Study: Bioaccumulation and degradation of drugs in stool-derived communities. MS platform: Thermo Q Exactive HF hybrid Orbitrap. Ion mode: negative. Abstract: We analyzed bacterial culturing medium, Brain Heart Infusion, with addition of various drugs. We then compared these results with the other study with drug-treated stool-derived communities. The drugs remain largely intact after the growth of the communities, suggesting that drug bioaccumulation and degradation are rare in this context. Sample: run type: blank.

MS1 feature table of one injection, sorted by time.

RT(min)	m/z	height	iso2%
2.34	235.9084	4.0e4	-
2.34	453.8606	3.2e4	-
2.34	108.0446	3.1e4	-
2.34	136.8938	2.9e4	-
2.34	127.8694	2.7e4	-
2.34	168.8356	1.7e5	-
2.34	265.8773	6.8e4	-
2.34	190.8787	3.9e4	-
2.34	393.8495	3.6e4	-
2.34	190.0504	3.1e4	-
2.34	388.7657	2.9e4	-
2.34	159.8780	2.9e4	-
2.34	183.8479	2.7e4	-
2.34	365.0236	2.7e4	-
2.34	379.7817	2.6e4	-
2.34	406.8277	2.2e4	-
2.35	96.9687	2.2e5	-
2.35	185.8652	1.7e5	-
2.35	143.8644	1.5e5	-
2.35	197.8894	1.4e5	-
2.35	239.0664	1.3e5	-
2.35	172.8297	1.2e5	-
2.35	279.8567	1.0e5	-
2.35	249.0953	9.7e4	-
2.35	265.8510	7.9e4	-
2.35	168.8749	5.6e4	-
2.35	366.7836	4.6e4	-
2.35	179.9022	4.5e4	-
2.35	186.8649	4.4e4	-
2.35	331.9325	4.4e4	-
2.35	171.8706	3.8e4	-
2.35	400.7921	3.4e4	-
2.35	242.8523	3.2e4	-
2.35	149.0238	3.2e4	-
2.35	119.0534	3.1e4	-
2.35	189.8099	3.0e4	-
2.35	162.8503	2.6e4	-
2.35	115.0028	2.5e4	-
2.35	186.9335	2.3e4	-
2.36	141.8673	2.6e5	-
2.36	170.8327	2.3e5	-
2.36	220.9876	1.2e5	-
2.36	162.8776	1.1e5	-
2.36	216.8767	6.2e4	-
2.36	94.9162	5.3e4	-
2.36	141.0298	2.5e4	-
2.36	169.8733	2.4e4	-
2.36	236.8628	2.3e4	-
2.36	139.8720	2.2e4	-
2.37	191.8546	2.4e5	-
2.37	262.8539	9.9e4	-
2.37	174.8643	8.7e4	-
2.37	90.9868	8.7e4	-
2.37	190.9324	4.4e4	-
2.37	134.9137	3.9e4	-
2.37	321.0180	3.7e4	-
2.37	168.8863	2.5e4	-
2.37	157.0501	2.4e4	-
2.37	189.9058	2.2e4	-
2.37	265.0135	2.2e4	-
2.37	161.8752	2.1e4	-
2.37	92.9191	1.4e5	-
2.37	162.8020	1.0e5	-
2.37	264.8509	6.1e4	-
2.37	178.8834	5.4e4	-
2.37	86.0238	3.0e4	-
2.37	325.1843	2.9e4	-
2.37	291.2000	2.9e4	-
2.38	112.9813	1.5e5	-
2.38	240.1037	6.1e4	-
2.38	368.7809	3.9e4	-
2.38	320.7782	3.7e4	-
2.38	207.0081	3.1e4	-
2.38	414.7681	2.5e4	-
2.38	165.0000	2.1e4	-
2.38	214.8797	1.8e5	-
2.38	387.8702	4.2e4	-
2.38	153.8993	4.0e4	-
2.38	155.8735	3.2e4	-
2.38	164.0345	3.1e4	-
2.38	316.8012	3.1e4	-
2.39	367.8628	9.7e4	-
2.39	125.8992	5.7e4	-
2.39	199.8864	5.4e4	-
2.39	278.9301	5.0e4	-
2.39	375.8161	3.7e4	-
2.39	309.8919	3.2e4	-
2.39	339.0089	3.0e4	-
2.40	138.9061	1.7e5	-
2.40	457.7982	2.6e4	-
2.40	135.0099	2.5e4	-
2.40	328.8115	2.5e4	-
2.40	228.1240	2.2e4	-
2.40	105.9351	2.2e4	-
2.40	407.8267	2.2e4	-
2.40	205.0089	2.1e4	-
2.40	338.8404	6.5e4	-
2.40	252.9941	6.3e4	-
2.40	163.9282	5.9e4	-
2.40	122.9747	5.6e4	-
